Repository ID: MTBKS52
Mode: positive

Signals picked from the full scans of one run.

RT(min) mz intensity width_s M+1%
13.69 140.997 3.1e1 4 -
13.69 101.010 1.2e1 11 -
13.70 142.990 1.6e1 3 -
13.71 102.129 1.1e1 5 -
13.72 336.338 7.9e0 3 -
13.72 539.205 2.6e1 6 -
13.72 245.886 1.6e1 5 -
13.73 312.267 2.7e1 7 -
13.74 145.957 2.5e1 19 -
13.74 451.364 4.1e0 3 -
13.74 579.180 3.0e0 6 -
13.75 101.015 1.2e1 4 -
13.75 509.305 6.1e0 7 -
13.75 641.126 4.1e0 5 -
13.76 389.824 3.0e0 6 -
13.77 100.014 2.1e1 14 -
13.77 101.071 1.4e1 4 -
13.77 256.910 1.2e1 3 -
13.77 112.979 4.1e0 5 -
13.78 452.393 9.1e0 5 -
13.78 702.563 8.1e0 4 -
13.78 158.969 3.1e1 5 -
13.78 125.968 8.1e0 6 -
13.78 111.475 5.9e0 4 -
13.79 302.982 1.2e1 5 -
13.80 154.979 1.7e1 6 -
13.80 290.614 8.1e0 5 -
13.81 223.992 2.1e1 5 -
13.81 114.017 1.1e1 15 -
13.81 126.969 8.1e0 4 -
13.81 147.960 7.1e0 3 -
13.81 111.120 3.0e0 5 -
13.82 113.970 2.1e1 11 -
13.82 156.993 1.5e1 9 -
13.82 149.024 6.1e0 3 -
13.83 101.010 1.0e1 15 -
13.83 645.673 2.0e0 5 -
13.83 531.388 7.1e0 3 -
13.83 242.888 6.1e0 9 -
13.84 256.923 1.2e1 4 -
13.84 102.137 5.2e0 5 -
13.85 110.019 2.7e1 16 -
13.85 113.519 5.1e0 6 -
13.85 796.555 3.0e0 6 -
13.85 172.988 3.0e0 6 -
13.86 751.539 1.3e1 6 -
13.87 144.981 1.5e1 5 -
13.88 112.518 3.1e1 13 -
13.88 639.181 6.1e0 6 -
13.88 146.994 6.1e0 2 -
13.89 110.022 2.1e1 5 -
13.89 245.885 1.6e1 6 26
13.89 747.561 5.1e0 5 -
13.89 774.609 3.9e0 3 -
13.90 142.991 1.9e1 13 -
13.90 100.969 1.3e1 4 -
13.90 137.971 1.0e1 2 -
13.90 110.523 6.8e0 3 -
13.90 639.181 6.1e0 6 -
13.90 314.890 3.0e0 4 -
13.91 138.974 8.5e0 3 -
13.91 128.949 5.1e0 9 -
13.91 285.929 4.1e0 5 -
13.91 109.519 3.4e0 4 -
13.92 186.983 3.4e1 7 -
13.92 241.888 2.3e1 6 -
13.92 117.964 1.2e1 3 -
13.93 110.021 2.1e1 6 -
13.94 145.959 2.3e1 4 -
13.94 100.014 1.7e1 6 -
13.94 466.403 6.9e0 5 -
13.95 245.891 2.1e1 5 -
13.95 124.964 7.1e0 2 -
13.95 509.406 4.1e0 6 -
13.96 158.966 2.3e1 9 -
13.96 291.894 7.1e0 4 -
13.96 274.859 4.1e0 6 -
13.97 182.971 3.2e1 7 -
13.97 125.967 6.1e0 4 -
13.98 245.885 2.1e1 5 -
13.99 142.997 2.0e1 5 -
14.00 102.128 9.6e0 4 -
14.00 795.554 1.0e1 8 -
14.00 554.436 3.0e0 4 -
14.01 110.019 1.9e1 5 -
14.01 100.012 1.6e1 4 -
14.02 114.017 1.0e1 7 -
14.02 526.441 7.3e0 4 -
14.03 244.885 1.2e1 7 -
14.03 102.134 8.1e0 8 -
14.03 110.521 5.1e0 5 -
14.04 112.519 3.1e1 10 -
14.05 101.074 2.2e1 16 -
14.05 286.913 1.7e1 6 -
14.05 790.616 1.1e1 5 -
14.09 707.518 1.1e1 3 -
14.09 247.877 7.6e0 2 -
14.10 279.238 2.8e1 5 -
14.10 575.416 1.2e1 2 -
14.11 223.992 2.6e1 11 -
14.11 141.962 2.2e1 5 -
14.11 790.589 8.1e0 3 -
14.11 126.981 2.0e0 4 -
14.11 137.974 1.1e1 5 -
14.11 686.556 6.1e0 5 -
14.11 619.467 6.1e0 5 -
14.12 223.997 3.4e1 6 -
14.13 156.997 1.1e1 8 -
14.14 466.285 1.4e1 4 -
14.14 354.939 7.1e0 6 -
14.14 566.566 5.1e0 5 -
14.16 110.021 2.0e1 12 -
14.16 541.198 8.1e0 3 -
14.16 115.968 2.8e1 22 -
14.16 284.918 2.3e1 8 -
14.16 178.995 5.1e0 3 -
14.16 167.986 5.1e0 5 -
14.18 137.963 8.1e0 5 -
14.18 113.527 6.1e0 5 -
14.19 311.268 2.9e1 5 -
14.19 154.970 8.1e0 4 -
14.20 632.592 4.1e0 6 -
14.21 614.482 1.2e1 5 -
14.21 144.987 9.6e0 4 -
14.21 159.972 7.1e0 4 -
14.21 506.475 6.1e0 5 -
14.21 187.985 5.8e0 4 -
14.22 540.208 6.1e0 4 -
14.22 550.423 5.1e0 4 -
14.23 145.959 2.8e1 11 -
14.23 137.969 1.0e1 3 -
14.23 562.528 4.1e0 5 -
14.24 115.965 2.3e1 3 -
14.24 113.967 1.4e1 6 -
14.24 482.395 1.0e1 3 -
14.25 466.282 2.0e1 4 -
14.25 101.514 1.3e1 5 -
14.26 100.013 2.2e1 22 -
14.27 522.505 7.1e0 6 -
14.27 101.962 6.1e0 4 -
14.27 137.964 8.1e0 4 -
14.27 399.306 5.5e0 4 -
14.27 674.649 5.1e0 5 -
14.28 639.129 1.0e1 3 -
14.28 564.552 8.1e0 5 -
14.28 103.959 6.1e0 5 -
14.28 153.966 5.1e0 4 -
14.29 241.890 1.6e1 6 -
14.30 448.269 2.6e1 4 -
14.30 539.194 2.6e1 11 -
14.30 142.991 2.1e1 8 -
14.30 393.810 6.1e0 3 -
14.31 102.131 9.4e0 8 -
14.32 245.886 2.2e1 5 -
14.32 138.978 1.3e1 5 -
14.32 113.963 1.1e1 4 -
14.32 182.967 3.7e1 7 16
14.32 110.020 2.1e1 5 -
14.33 506.263 8.1e0 3 -
14.34 154.966 1.0e1 3 -
14.34 100.956 5.1e0 3 -
14.35 101.073 2.4e1 27 -
14.35 141.954 1.6e1 6 -
14.37 223.991 2.6e1 3 -
14.37 505.263 2.3e1 11 -
14.37 438.395 7.9e0 6 -
14.38 165.997 2.0e1 5 -
14.38 422.388 1.5e1 5 -
14.38 101.510 1.4e1 19 -
14.38 614.480 7.3e0 4 -
14.38 146.959 4.1e0 5 -
14.38 114.016 1.2e1 7 -
14.40 145.957 2.3e1 4 -
14.40 270.104 2.3e1 5 -
14.41 112.520 3.6e1 21 -
14.41 186.980 3.4e1 5 -
14.41 540.210 7.1e0 5 -
14.42 285.922 6.4e0 4 -
14.43 550.559 6.1e0 5 -
14.43 287.911 4.1e0 4 -
14.43 110.018 1.3e1 5 -
14.43 117.963 1.3e1 15 -
14.43 113.967 1.0e1 6 -
14.43 137.969 7.1e0 6 -
14.43 483.272 7.1e0 3 -
14.44 113.964 1.1e1 6 -
14.44 546.531 6.7e0 4 -
14.45 223.993 2.0e1 6 -
14.45 114.014 1.1e1 6 -
14.45 648.650 6.5e0 4 -
14.46 101.070 2.6e1 16 -
14.46 524.515 6.1e0 5 -
14.47 245.881 2.2e1 6 -
14.48 539.201 2.1e1 9 -
14.48 154.968 1.1e1 6 -
14.48 650.650 7.1e0 5 -
14.48 635.623 4.1e0 8 -
14.49 142.995 2.0e1 9 -
14.49 241.887 2.3e1 8 -
14.49 548.534 6.1e0 6 -
